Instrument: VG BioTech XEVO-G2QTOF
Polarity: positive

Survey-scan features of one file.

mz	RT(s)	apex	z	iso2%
176.094	582	1.4e2	-	-
312.263	583	2.5e2	-	-
465.255	583	2.3e2	1	-
182.961	583	2.1e2	-	-
475.223	583	1.8e2	-	-
101.072	583	1.8e2	-	-
313.279	583	1.7e2	-	-
483.268	583	1.3e2	-	-
141.988	583	1.3e2	-	-
158.960	584	1.9e2	-	-
195.996	584	1.6e2	-	-
438.268	584	1.5e2	-	-
595.281	584	1.3e2	-	-
203.175	584	2.5e2	-	-
158.002	584	1.4e2	-	-
186.987	584	2.4e2	-	-
156.991	584	1.8e2	-	-
295.227	584	1.6e2	-	-
163.040	585	3.2e2	-	-
465.269	585	1.9e2	-	-
171.151	585	1.6e2	-	-
255.234	585	3.4e2	-	-
482.321	585	2.1e2	-	-
116.071	585	1.7e2	-	-
188.962	585	2.2e2	-	-
297.240	585	1.3e2	-	-
101.071	586	1.7e2	-	-
454.300	586	1.6e2	-	-
135.078	586	2.0e2	-	-
130.045	586	1.8e2	-	-
203.184	586	1.8e2	-	-
156.991	586	2.1e2	-	-
190.956	587	2.2e2	-	-
147.930	587	2.3e2	-	-
158.984	587	1.4e2	-	-
673.224	587	1.9e2	-	-
674.227	587	1.8e2	-	-
142.121	587	1.5e2	-	-
114.017	587	1.3e2	-	-
110.019	587	1.8e2	-	-
